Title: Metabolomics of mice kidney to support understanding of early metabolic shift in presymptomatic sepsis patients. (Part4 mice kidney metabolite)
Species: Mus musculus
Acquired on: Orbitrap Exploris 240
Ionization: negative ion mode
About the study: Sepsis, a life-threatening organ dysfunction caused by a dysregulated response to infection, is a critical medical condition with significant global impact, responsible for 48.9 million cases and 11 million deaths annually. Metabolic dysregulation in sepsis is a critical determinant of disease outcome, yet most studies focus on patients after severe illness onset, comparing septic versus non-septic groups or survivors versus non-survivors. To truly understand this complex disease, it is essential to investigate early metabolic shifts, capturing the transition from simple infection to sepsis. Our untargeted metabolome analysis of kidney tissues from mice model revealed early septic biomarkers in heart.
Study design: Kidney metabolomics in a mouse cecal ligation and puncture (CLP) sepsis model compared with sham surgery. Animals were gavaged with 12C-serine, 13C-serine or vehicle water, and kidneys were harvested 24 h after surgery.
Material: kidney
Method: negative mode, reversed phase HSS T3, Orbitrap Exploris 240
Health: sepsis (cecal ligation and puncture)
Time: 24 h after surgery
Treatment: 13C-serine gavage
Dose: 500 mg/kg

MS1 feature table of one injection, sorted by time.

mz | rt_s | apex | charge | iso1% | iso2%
423.202 | 374 | 5.8e4 | - | - | -
400.134 | 375 | 2.3e5 | - | - | -
322.118 | 375 | 1.9e5 | - | - | -
501.218 | 375 | 1.1e5 | - | - | -
302.172 | 375 | 9.2e4 | - | - | -
221.842 | 375 | 8.9e4 | - | - | -
254.115 | 375 | 7.9e4 | - | - | -
288.157 | 375 | 7.4e4 | - | - | -
240.855 | 375 | 5.3e4 | - | - | -
373.209 | 375 | 4.4e4 | - | - | -
406.050 | 375 | 2.0e5 | - | - | -
183.848 | 375 | 1.7e5 | - | - | -
396.021 | 375 | 1.7e5 | - | - | -
185.845 | 375 | 1.3e5 | - | - | -
330.167 | 375 | 1.2e5 | - | - | -
322.141 | 375 | 1.2e5 | - | - | -
385.993 | 375 | 1.1e5 | - | - | -
460.191 | 375 | 1.1e5 | - | - | -
444.196 | 375 | 9.8e4 | - | - | -
382.175 | 375 | 7.7e4 | - | - | -
387.990 | 375 | 7.0e4 | - | - | -
392.031 | 375 | 6.3e4 | - | - | -
375.121 | 375 | 5.8e4 | - | - | -
366.180 | 376 | 9.0e4 | - | - | -
272.162 | 376 | 7.7e4 | - | - | -
315.096 | 376 | 7.4e4 | - | - | -
364.152 | 376 | 6.5e4 | - | - | -
207.837 | 377 | 1.3e5 | - | - | -
205.840 | 377 | 1.3e5 | - | - | -
759.890 | 377 | 1.0e5 | - | - | -
261.088 | 377 | 2.7e5 | - | - | -
471.207 | 377 | 7.3e4 | - | - | -
500.309 | 377 | 5.6e4 | - | - | -
273.146 | 378 | 2.3e5 | - | - | -
311.943 | 378 | 1.8e5 | - | - | -
301.914 | 378 | 1.1e5 | - | - | -
722.911 | 378 | 7.2e4 | - | - | -
358.198 | 378 | 6.3e4 | - | - | -
291.885 | 378 | 5.1e4 | - | - | -
293.884 | 378 | 4.8e4 | - | - | -
300.193 | 379 | 1.3e5 | - | - | -
542.245 | 379 | 9.1e4 | - | - | -
464.229 | 379 | 6.8e4 | - | - | -
450.095 | 379 | 5.7e4 | - | - | -
369.178 | 379 | 5.4e4 | - | - | -
330.204 | 379 | 4.5e4 | - | - | -
657.358 | 379 | 4.3e4 | - | - | -
297.143 | 379 | 2.7e5 | - | - | -
328.073 | 379 | 2.6e5 | - | - | -
319.052 | 379 | 2.5e5 | - | - | -
343.148 | 379 | 2.4e5 | - | - | -
158.082 | 379 | 1.8e5 | - | - | -
331.081 | 379 | 1.6e5 | - | - | -
372.083 | 379 | 1.4e5 | - | - | -
318.044 | 379 | 1.4e5 | - | - | -
442.065 | 379 | 1.4e5 | - | - | -
365.131 | 379 | 1.2e5 | - | - | -
407.193 | 379 | 1.2e5 | - | - | -
362.054 | 379 | 1.2e5 | - | - | -
397.068 | 379 | 1.1e5 | - | - | -
377.027 | 379 | 1.0e5 | - | - | -
475.011 | 379 | 9.7e4 | - | - | -
230.153 | 379 | 9.2e4 | - | - | -
370.084 | 379 | 9.0e4 | - | - | -
432.037 | 379 | 7.3e4 | - | - | -
321.049 | 379 | 7.2e4 | - | - | -
314.133 | 379 | 6.1e4 | - | - | -
358.015 | 379 | 5.8e4 | - | - | -
346.198 | 379 | 5.4e4 | - | - | -
378.034 | 379 | 5.2e4 | - | - | -
352.025 | 379 | 4.5e4 | - | - | -
379.023 | 379 | 4.4e4 | - | - | -
403.220 | 379 | 4.3e4 | - | - | -
366.214 | 380 | 1.8e5 | - | - | -
387.055 | 380 | 1.5e5 | - | - | -
345.124 | 380 | 1.2e5 | - | - | -
220.065 | 380 | 1.1e5 | - | - | -
357.251 | 380 | 8.3e4 | - | - | -
316.151 | 380 | 7.3e4 | - | - | -
748.865 | 380 | 6.2e4 | 2 | 77 | -
333.076 | 380 | 6.0e4 | - | - | -
498.341 | 380 | 4.8e4 | - | - | -
387.225 | 380 | 4.2e4 | - | - | -
769.414 | 381 | 6.4e4 | - | - | -
314.209 | 381 | 5.0e4 | - | - | -
438.073 | 381 | 5.0e4 | - | - | -
676.325 | 381 | 2.3e5 | 2 | 62 | -
165.019 | 381 | 2.1e5 | - | - | -
290.115 | 381 | 1.9e5 | - | - | -
444.196 | 381 | 1.3e5 | 1 | 23 | -
366.180 | 381 | 8.9e4 | - | - | -
819.430 | 382 | 1.2e5 | 2 | 62 | -
121.030 | 382 | 9.1e4 | - | - | -
632.355 | 382 | 7.8e4 | - | - | -
710.371 | 382 | 6.8e4 | - | - | -
724.880 | 382 | 6.5e4 | 2 | 82 | -
472.278 | 382 | 5.8e4 | - | - | -
505.192 | 382 | 5.0e4 | - | - | -
136.910 | 383 | 2.4e5 | - | - | -
485.223 | 383 | 1.5e5 | - | - | -
